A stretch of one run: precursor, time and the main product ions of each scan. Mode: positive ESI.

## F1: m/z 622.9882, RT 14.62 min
peaks = [(287.9446, 59), (291.9380, 69), (331.9501, 152), (351.9595, 84), (393.9684, 174), (395.9701, 62), (413.9745, 167), (415.9697, 132), (455.9882, 252), (475.9916, 187), (477.9888, 389), (540.0058, 999), (541.0045, 129), (558.0167, 347)]

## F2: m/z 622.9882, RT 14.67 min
peaks = [(289.9432, 64), (331.9564, 105), (351.9598, 141), (393.9704, 255), (413.9743, 143), (415.9737, 168), (455.9865, 217), (457.9808, 61), (475.9919, 278), (477.9881, 363), (478.9882, 73), (540.0048, 999), (541.0096, 176), (558.0186, 369)]

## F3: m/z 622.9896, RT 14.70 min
peaks = [(289.9448, 61), (331.9558, 107), (351.9616, 107), (393.9710, 221), (411.9823, 55), (413.9777, 140), (415.9721, 143), (455.9873, 189), (475.9942, 247), (477.9895, 392), (478.9875, 65), (540.0065, 999), (541.0069, 123), (558.0183, 313)]

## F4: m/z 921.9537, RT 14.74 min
peaks = [(215.1328, 999), (314.2147, 596), (421.1874, 608), (443.8125, 493), (476.4788, 493), (584.6039, 538), (613.8518, 506), (637.0141, 519), (685.5062, 608), (699.1014, 596), (757.6686, 493), (789.9747, 525), (828.6758, 493), (831.0524, 596)]

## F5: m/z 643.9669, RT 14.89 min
peaks = [(132.0976, 714), (241.1265, 632), (336.9550, 518), (342.9019, 841), (343.3337, 651), (422.7545, 512), (460.8182, 645), (461.7687, 626), (519.6508, 512), (525.9650, 556), (534.4078, 626), (564.8815, 525), (602.0107, 999), (622.0245, 683)]

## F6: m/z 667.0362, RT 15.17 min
peaks = [(251.8968, 34), (476.0048, 40), (500.8704, 34), (504.2234, 38), (536.2646, 66), (540.0140, 145), (596.1217, 36), (605.9072, 35), (614.7104, 35), (622.0291, 999), (623.0313, 130), (624.0472, 33), (633.9433, 29), (648.3507, 29)]

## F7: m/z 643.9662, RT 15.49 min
peaks = [(133.0559, 385), (192.9847, 295), (210.0485, 429), (229.0532, 319), (307.9964, 326), (490.0068, 319), (491.1798, 311), (515.7549, 330), (520.9781, 307), (584.9673, 322), (602.0430, 999), (604.9214, 295), (609.8311, 287), (611.7925, 295)]

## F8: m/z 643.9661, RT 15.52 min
peaks = [(165.0594, 280), (261.0122, 359), (445.0595, 280), (472.8588, 266), (473.9257, 291), (483.5013, 431), (517.7206, 388), (545.7910, 270), (546.8433, 345), (558.8645, 334), (574.2547, 331), (576.7510, 356), (602.0124, 999), (624.0232, 442)]

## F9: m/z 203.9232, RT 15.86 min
peaks = [(96.9402, 336), (130.9261, 311), (132.9046, 311), (148.8969, 231), (149.9079, 572), (150.9556, 244), (153.0069, 258), (167.9152, 999), (168.9228, 293), (169.9181, 239), (177.9107, 580), (184.9492, 475), (185.9272, 564), (195.9083, 242)]

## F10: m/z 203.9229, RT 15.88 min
peaks = [(117.9321, 224), (139.9805, 160), (149.9025, 388), (150.9040, 260), (160.9124, 164), (167.9159, 939), (167.9414, 160), (168.9242, 158), (184.9534, 356), (185.9274, 999), (186.0541, 207), (186.9212, 183), (189.9599, 164), (197.0262, 179)]

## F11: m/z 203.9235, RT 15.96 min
peaks = [(101.9539, 235), (131.9738, 259), (136.0869, 227), (149.9051, 510), (150.9128, 473), (150.9356, 235), (166.9789, 219), (167.9176, 889), (168.9282, 593), (180.9251, 254), (184.9036, 256), (185.9272, 999), (186.9238, 289), (187.9368, 438)]

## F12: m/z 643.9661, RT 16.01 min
peaks = [(276.8925, 258), (311.2781, 211), (311.9384, 258), (337.8566, 340), (363.0201, 265), (393.9375, 334), (438.6750, 214), (466.7620, 208), (509.7719, 299), (533.3141, 208), (602.0244, 999), (603.0273, 217), (604.8432, 309)]

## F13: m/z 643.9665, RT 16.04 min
peaks = [(251.1247, 310), (290.9112, 292), (308.0532, 266), (311.9515, 475), (337.1049, 318), (372.9581, 370), (384.2060, 273), (396.8641, 284), (433.9571, 389), (444.4591, 262), (485.4439, 266), (522.6975, 266), (597.9448, 318), (602.0147, 999)]

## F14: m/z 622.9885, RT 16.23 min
peaks = [(289.9421, 78), (331.9525, 148), (351.9603, 82), (393.9706, 232), (395.9649, 55), (413.9754, 119), (415.9718, 138), (455.9874, 200), (457.9839, 74), (475.9931, 241), (477.9887, 394), (540.0051, 999), (541.0090, 120), (558.0172, 353)]

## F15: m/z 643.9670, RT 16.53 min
peaks = [(150.0561, 377), (307.0807, 228), (452.7557, 245), (463.8043, 283), (475.0468, 349), (475.8060, 252), (478.2059, 273), (487.8098, 235), (492.9199, 270), (602.0145, 999), (602.8367, 266), (603.0419, 232)]

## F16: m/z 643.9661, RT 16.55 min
peaks = [(166.0051, 348), (196.9666, 321), (226.9808, 353), (351.9557, 367), (371.9616, 303), (476.9556, 326), (486.8179, 330), (516.9982, 362), (582.0186, 999), (592.5950, 330), (602.0322, 963), (602.2332, 348), (603.0250, 403)]

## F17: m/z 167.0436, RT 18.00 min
peaks = [(107.0490, 132), (107.9041, 112), (115.0020, 162), (133.0138, 999), (135.0072, 129), (151.0241, 898), (152.0232, 344), (153.0124, 118), (156.9955, 235)]

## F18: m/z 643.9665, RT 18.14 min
peaks = [(155.0783, 509), (303.0722, 404), (350.1383, 552), (382.8694, 561), (386.8902, 804), (446.8963, 433), (465.1865, 447), (466.2849, 552), (498.3677, 509), (527.9952, 376), (591.8846, 390), (598.2566, 447), (602.0330, 999), (609.9708, 376)]

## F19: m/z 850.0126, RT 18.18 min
peaks = [(125.1031, 77), (227.0828, 70), (228.0884, 76), (229.0493, 999), (230.0524, 146), (244.1201, 80), (494.9955, 70), (553.9708, 76), (580.0065, 98), (596.9640, 70), (622.0190, 74), (631.9406, 84), (644.0052, 312), (800.8590, 71)]

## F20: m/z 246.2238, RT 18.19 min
peaks = [(107.9508, 230), (114.0877, 244), (121.0656, 258), (121.1028, 365), (124.0894, 283), (148.9188, 208), (179.0213, 184), (191.9590, 225), (204.2237, 211), (222.8839, 208), (227.9390, 225), (228.2370, 999)]

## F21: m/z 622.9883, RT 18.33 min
peaks = [(289.9419, 90), (331.9527, 116), (351.9612, 89), (353.9565, 62), (393.9713, 246), (413.9777, 146), (415.9711, 155), (455.9852, 169), (457.9859, 52), (475.9937, 240), (477.9882, 405), (540.0059, 999), (541.0066, 124), (558.0146, 341)]

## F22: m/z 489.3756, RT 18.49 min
peaks = [(95.0474, 52), (96.9961, 103), (209.1142, 54), (272.1629, 53), (281.1371, 51), (365.0047, 47), (370.2867, 87), (393.0697, 56), (426.3403, 62), (428.3457, 54), (444.3500, 999), (445.3510, 409), (446.3440, 225), (447.3403, 64)]

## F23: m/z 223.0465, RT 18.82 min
peaks = [(105.0656, 211), (113.1085, 273), (130.9273, 220), (135.0892, 250), (160.0916, 222), (191.0018, 363), (192.9996, 242), (207.0348, 999), (209.0079, 484), (210.0141, 205), (211.0035, 273), (212.0033, 231)]

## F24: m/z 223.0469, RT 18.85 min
peaks = [(106.0749, 135), (109.1006, 196), (135.0932, 123), (140.0733, 118), (169.0340, 165), (171.0109, 133), (176.9841, 166), (189.0178, 118), (191.0013, 310), (193.9453, 166), (207.0317, 749), (209.0088, 999), (211.0110, 258), (214.9829, 163)]

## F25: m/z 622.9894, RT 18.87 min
peaks = [(289.9408, 101), (290.9307, 70), (331.9505, 131), (351.9585, 74), (391.9765, 60), (393.9738, 167), (413.9776, 134), (415.9709, 156), (455.9892, 170), (475.9932, 186), (477.9878, 317), (540.0068, 999), (541.0074, 91), (558.0182, 310)]

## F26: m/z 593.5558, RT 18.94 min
peaks = [(123.0828, 72), (125.0745, 56), (193.0869, 47), (201.1749, 46), (237.1099, 49), (309.3165, 59), (310.3096, 999), (311.3150, 201), (327.3402, 168), (328.3420, 60), (365.1999, 87), (372.1934, 62), (389.2386, 50), (591.3691, 64)]

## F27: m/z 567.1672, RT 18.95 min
peaks = [(233.1113, 168), (245.1553, 209), (277.1389, 217), (282.2726, 999), (283.2824, 212), (295.2517, 168), (299.3046, 193), (310.3096, 961), (311.3144, 215), (335.2197, 234), (438.1697, 172), (475.1929, 206), (477.2084, 748), (478.2168, 183)]

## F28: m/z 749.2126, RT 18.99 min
peaks = [(113.0612, 285), (123.0437, 477), (310.1333, 285), (311.1752, 305), (349.1247, 263), (365.2528, 274), (381.2004, 291), (393.1068, 288), (425.0515, 291), (452.9457, 257), (511.1733, 291), (659.2729, 999), (660.2773, 373), (747.3787, 401)]

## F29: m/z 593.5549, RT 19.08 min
peaks = [(111.0848, 49), (137.0592, 49), (177.0865, 50), (221.1135, 51), (265.1059, 110), (282.2766, 64), (309.3244, 250), (310.3081, 999), (311.3102, 185), (312.3162, 66), (327.3340, 344), (335.1799, 72), (337.2329, 52), (349.1503, 49)]

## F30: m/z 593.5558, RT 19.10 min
peaks = [(103.1239, 66), (142.1099, 67), (149.0958, 87), (229.0518, 111), (241.0455, 63), (309.3293, 134), (310.3090, 999), (311.3166, 280), (321.2565, 65), (327.3362, 314), (361.2865, 79), (387.0881, 65), (417.0827, 65), (499.1174, 62)]

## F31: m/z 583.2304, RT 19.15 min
peaks = [(103.1255, 629), (115.0763, 906), (193.1179, 651), (222.9877, 497), (224.0994, 580), (256.1517, 530), (261.0592, 503), (363.0523, 513), (402.9507, 503), (427.1811, 513), (441.2657, 651), (537.2729, 933), (547.5006, 524), (558.0112, 999)]

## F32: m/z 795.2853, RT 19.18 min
peaks = [(109.1061, 375), (115.0420, 359), (192.0813, 363), (237.1394, 517), (287.1400, 387), (291.1898, 367), (335.1911, 418), (419.1902, 466), (626.0305, 371), (659.3305, 999), (660.3500, 399), (705.3411, 963), (749.3261, 628), (793.4368, 367)]

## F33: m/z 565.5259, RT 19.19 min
peaks = [(161.1289, 69), (179.0674, 86), (183.0891, 72), (281.3006, 79), (282.2791, 999), (283.2845, 194), (299.3130, 90), (300.3113, 96), (309.3351, 85), (310.3074, 788), (311.3117, 176), (317.2114, 79), (327.3356, 151), (477.1979, 90)]

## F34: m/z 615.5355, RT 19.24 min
peaks = [(123.0440, 999), (137.0551, 877), (143.0648, 721), (149.0265, 871), (149.1320, 685), (207.0889, 728), (219.0782, 707), (225.1031, 685), (229.0504, 806), (263.0699, 764), (289.0975, 770), (337.2376, 892), (429.0194, 949), (593.6714, 728)]

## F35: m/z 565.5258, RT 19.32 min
peaks = [(103.1257, 98), (279.1972, 93), (281.2917, 212), (282.2778, 999), (283.2849, 130), (299.3039, 138), (309.3266, 274), (310.3113, 961), (311.3106, 285), (312.3040, 93), (327.3288, 167), (328.3436, 132), (563.3620, 103), (563.5814, 103)]

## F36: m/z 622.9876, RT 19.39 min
peaks = [(289.9417, 150), (290.9297, 87), (311.9453, 79), (331.9522, 130), (351.9612, 106), (393.9699, 227), (413.9779, 147), (415.9731, 114), (455.9863, 215), (475.9920, 328), (477.9876, 516), (540.0055, 999), (541.0093, 138), (558.0159, 410)]

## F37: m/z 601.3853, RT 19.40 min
peaks = [(123.0407, 60), (137.0609, 60), (182.0489, 999), (183.0532, 94), (184.0463, 84), (194.0512, 82), (194.0670, 81), (250.1092, 181), (251.1160, 74), (259.0983, 61), (335.2936, 123), (516.3321, 70), (533.3617, 326), (534.3636, 115)]

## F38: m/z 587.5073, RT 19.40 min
peaks = [(115.0747, 706), (123.0427, 598), (133.0849, 533), (151.0280, 796), (151.0720, 718), (167.1129, 592), (193.0816, 551), (195.1126, 682), (209.1151, 526), (235.1289, 604), (255.1222, 921), (281.1346, 604), (529.9800, 634), (558.0037, 999)]

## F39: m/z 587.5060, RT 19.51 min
peaks = [(173.0800, 999), (205.1356, 670), (210.9130, 530), (251.1339, 664), (264.0516, 646), (286.1794, 548), (295.1365, 530), (300.1800, 555), (303.1937, 585), (319.2183, 859), (453.2138, 652), (531.3381, 542), (558.0267, 914), (585.6051, 634)]

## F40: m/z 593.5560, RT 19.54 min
peaks = [(178.0916, 21), (251.1254, 39), (282.2794, 38), (291.1527, 24), (309.3278, 198), (310.3109, 999), (311.3140, 235), (318.2869, 21), (327.3365, 178), (328.3337, 62), (338.3309, 31), (441.4315, 21), (476.4744, 22), (499.2425, 34)]

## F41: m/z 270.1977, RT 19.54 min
peaks = [(97.1000, 67), (126.0884, 103), (140.1069, 130), (167.1174, 182), (168.1057, 176), (177.1649, 79), (182.1165, 74), (196.1373, 100), (207.1475, 294), (211.0964, 77), (225.1599, 999), (226.1405, 143), (226.1571, 182), (250.1347, 63)]

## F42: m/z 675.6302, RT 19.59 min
peaks = [(95.0866, 126), (109.1068, 87), (114.0923, 71), (128.1093, 102), (135.1192, 89), (184.1711, 97), (198.1809, 88), (296.2939, 69), (303.3043, 95), (304.3086, 70), (321.3165, 329), (322.3218, 71), (338.3415, 999), (339.3443, 232)]

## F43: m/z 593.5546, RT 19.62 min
peaks = [(164.9989, 26), (211.0915, 35), (263.0778, 25), (282.9929, 26), (309.3273, 157), (310.3084, 999), (310.3559, 43), (311.3133, 283), (319.2291, 29), (327.3352, 266), (328.3432, 30), (415.3067, 25), (446.3138, 26), (509.2885, 26)]

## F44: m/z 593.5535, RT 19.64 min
peaks = [(113.0648, 24), (140.1130, 23), (178.9172, 22), (237.1413, 37), (240.2074, 26), (284.2866, 26), (309.3232, 215), (310.3089, 999), (311.3146, 251), (312.3190, 30), (321.0891, 24), (327.3377, 180), (328.3365, 73), (533.5969, 25)]

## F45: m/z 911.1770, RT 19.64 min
peaks = [(103.0748, 103), (120.0112, 64), (132.9850, 63), (139.1027, 67), (253.1009, 64), (325.1170, 66), (340.1312, 76), (469.1979, 68), (554.0067, 999), (555.0146, 150), (555.9996, 102), (602.2511, 66), (909.4008, 83), (909.5987, 203)]

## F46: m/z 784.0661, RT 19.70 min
peaks = [(107.0625, 635), (111.0463, 830), (141.0535, 772), (165.0623, 650), (177.1257, 635), (183.0771, 507), (213.1090, 619), (225.1149, 629), (286.1577, 740), (321.3068, 581), (554.0070, 999), (627.5663, 513), (677.7928, 719), (782.4568, 523)]

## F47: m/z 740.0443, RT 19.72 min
peaks = [(141.0516, 999), (170.0883, 588), (185.0845, 421), (202.0805, 566), (214.9822, 362), (237.1058, 390), (242.1347, 993), (258.8095, 523), (275.0941, 349), (319.2237, 331), (322.1741, 322), (412.2321, 328), (613.8171, 343), (614.5000, 325)]

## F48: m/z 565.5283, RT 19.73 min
peaks = [(99.0836, 74), (193.0838, 82), (209.0806, 108), (229.0503, 79), (281.2888, 197), (282.2787, 999), (284.2906, 77), (299.3015, 323), (300.3072, 160), (309.3252, 206), (310.3069, 950), (311.3161, 199), (327.3339, 213), (563.4194, 77)]

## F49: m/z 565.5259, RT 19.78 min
peaks = [(173.0861, 51), (219.1019, 67), (253.1409, 51), (281.2911, 257), (282.2761, 999), (283.2813, 243), (299.3065, 214), (309.3261, 164), (310.3113, 980), (311.3116, 290), (316.1823, 68), (327.3362, 111), (474.3817, 65), (563.3897, 102)]

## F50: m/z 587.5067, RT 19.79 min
peaks = [(139.1162, 780), (173.1227, 828), (190.1299, 674), (219.1401, 526), (221.1142, 538), (223.0971, 603), (283.1508, 603), (307.1881, 538), (317.1384, 520), (344.2333, 550), (353.1897, 544), (397.2571, 514), (411.0394, 538), (585.5302, 999)]

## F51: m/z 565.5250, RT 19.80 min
peaks = [(281.2904, 82), (282.2785, 900), (283.2828, 123), (299.3028, 177), (300.3051, 71), (309.3232, 264), (310.3096, 999), (311.3137, 179), (327.3337, 277), (328.3382, 66), (343.2073, 59), (449.2799, 51), (477.2200, 51), (563.3607, 74)]

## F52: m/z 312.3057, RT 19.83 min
peaks = [(114.9592, 825), (135.1187, 999), (141.1733, 898), (158.1553, 724), (170.0771, 669), (186.0592, 880), (195.0980, 724), (221.1839, 788), (226.1055, 696), (237.2169, 797), (238.1490, 779), (252.2326, 715), (267.1774, 788), (269.1699, 752)]

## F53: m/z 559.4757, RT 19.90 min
peaks = [(131.0705, 918), (133.0887, 594), (183.1076, 567), (195.0956, 621), (223.0933, 567), (227.0338, 999), (239.1257, 634), (268.9734, 594), (273.1160, 594), (290.0076, 580), (296.3095, 655), (320.2939, 729), (388.0816, 790), (557.4883, 722)]

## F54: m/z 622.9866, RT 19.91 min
peaks = [(289.9429, 127), (290.0042, 76), (290.9231, 83), (291.9421, 80), (351.9621, 85), (393.9691, 275), (413.9756, 125), (415.9676, 136), (455.9895, 188), (475.9966, 249), (477.9909, 431), (540.0067, 999), (541.0034, 125), (558.0154, 278)]

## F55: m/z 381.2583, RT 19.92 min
peaks = [(103.1217, 103), (180.0996, 285), (194.0805, 113), (225.1577, 156), (234.1111, 388), (235.1251, 122), (236.1288, 137), (237.1107, 121), (279.1685, 102), (291.1693, 866), (323.1545, 185), (336.2271, 999), (337.2299, 151), (379.2868, 112)]

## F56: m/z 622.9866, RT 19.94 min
peaks = [(289.9442, 96), (329.9582, 108), (331.9555, 166), (351.9643, 124), (353.9528, 98), (393.9722, 187), (413.9743, 196), (415.9697, 125), (455.9833, 248), (475.9895, 193), (477.9849, 645), (540.0098, 999), (541.0107, 154), (558.0154, 367)]

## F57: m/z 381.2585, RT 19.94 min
peaks = [(179.1261, 151), (180.1009, 264), (206.1168, 250), (225.1591, 186), (234.1122, 504), (236.1262, 319), (253.1581, 139), (263.1314, 213), (279.1722, 147), (291.1693, 999), (292.1762, 274), (308.1956, 169), (336.2283, 804), (337.2346, 313)]

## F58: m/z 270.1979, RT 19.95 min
peaks = [(98.0596, 137), (126.0896, 76), (140.1087, 110), (167.1182, 131), (168.1007, 394), (169.0829, 50), (169.1029, 74), (198.1375, 51), (207.1483, 294), (210.0800, 47), (224.1293, 56), (225.1600, 999), (226.1476, 317), (227.1711, 57)]

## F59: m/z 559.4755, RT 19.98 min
peaks = [(126.0622, 515), (131.0131, 641), (139.0753, 464), (203.0256, 550), (221.0850, 469), (225.0353, 741), (227.0436, 999), (228.0520, 767), (269.9682, 630), (343.2145, 504), (427.2141, 500), (430.2639, 504), (455.2223, 464), (557.4854, 530)]

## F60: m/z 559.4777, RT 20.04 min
peaks = [(147.0078, 449), (158.9588, 444), (179.1822, 472), (209.0768, 463), (211.0959, 421), (225.0416, 624), (226.9512, 999), (251.0265, 601), (251.0984, 661), (277.0435, 435), (277.1559, 444), (319.2174, 435), (351.0173, 486), (498.9612, 472)]

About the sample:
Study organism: Colostethus panamansis
Acquired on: maXis
This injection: setting: dorsal skin; extract: ethyl acetate; medium: R2A broth
Study: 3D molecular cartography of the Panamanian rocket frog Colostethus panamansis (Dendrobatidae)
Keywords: Colostethus panamansis, 3D molecular cartography, skin-associated bacteria
